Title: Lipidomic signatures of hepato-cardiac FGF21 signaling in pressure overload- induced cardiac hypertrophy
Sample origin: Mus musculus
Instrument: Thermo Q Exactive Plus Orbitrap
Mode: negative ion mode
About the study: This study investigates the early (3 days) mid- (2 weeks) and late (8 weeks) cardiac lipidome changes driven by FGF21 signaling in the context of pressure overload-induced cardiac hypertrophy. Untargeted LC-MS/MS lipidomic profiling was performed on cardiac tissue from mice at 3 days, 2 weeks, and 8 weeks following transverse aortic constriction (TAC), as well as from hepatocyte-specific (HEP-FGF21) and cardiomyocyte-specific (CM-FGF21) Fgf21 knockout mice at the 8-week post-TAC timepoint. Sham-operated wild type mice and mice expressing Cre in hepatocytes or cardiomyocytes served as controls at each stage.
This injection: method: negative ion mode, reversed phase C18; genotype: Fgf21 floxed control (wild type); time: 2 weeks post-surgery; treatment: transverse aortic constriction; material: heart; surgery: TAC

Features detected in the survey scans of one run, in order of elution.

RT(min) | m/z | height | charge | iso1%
8.56 | 914.5871 | 1.1e5 | - | -
8.56 | 219.7764 | 7.9e4 | - | -
8.56 | 877.7492 | 6.9e4 | - | -
8.58 | 887.5654 | 2.7e5 | 1 | 56
8.58 | 429.0372 | 9.8e4 | - | -
8.58 | 184.8887 | 7.2e4 | - | -
8.58 | 185.0022 | 6.9e4 | - | -
8.58 | 435.0081 | 6.9e4 | - | -
8.59 | 932.5439 | 2.1e5 | 1 | 54
8.59 | 206.9719 | 1.6e5 | - | -
8.59 | 862.5621 | 1.5e5 | - | -
8.59 | 895.5821 | 1.4e5 | - | -
8.59 | 332.9985 | 6.7e4 | - | -
8.60 | 871.4470 | 2.3e5 | - | -
8.60 | 869.5692 | 2.0e5 | - | -
8.60 | 152.9955 | 9.9e4 | - | -
8.60 | 200.9392 | 9.0e4 | - | -
8.62 | 1026.5229 | 2.4e5 | - | -
8.62 | 946.5807 | 1.7e5 | - | -
8.62 | 870.5606 | 1.2e5 | - | -
8.62 | 715.5763 | 9.2e4 | - | -
8.62 | 178.9767 | 9.0e4 | - | -
8.62 | 263.0148 | 6.7e4 | - | -
8.63 | 870.4469 | 1.9e5 | - | -
8.63 | 877.7390 | 1.3e5 | - | -
8.63 | 453.0183 | 9.1e4 | - | -
8.63 | 391.0025 | 8.6e4 | - | -
8.63 | 573.0368 | 7.6e4 | - | -
8.63 | 607.0227 | 7.4e4 | - | -
8.63 | 575.0528 | 6.8e4 | - | -
8.64 | 715.5658 | 1.0e5 | - | -
8.64 | 348.9938 | 7.7e4 | - | -
8.65 | 816.5561 | 1.4e5 | - | -
8.66 | 726.5265 | 1.0e5 | - | -
8.67 | 545.0261 | 9.5e4 | - | -
8.67 | 839.6018 | 8.6e4 | - | -
8.67 | 183.0064 | 7.6e4 | - | -
8.67 | 212.9971 | 6.6e4 | - | -
8.68 | 169.0858 | 9.5e4 | - | -
8.68 | 862.5979 | 8.6e4 | - | -
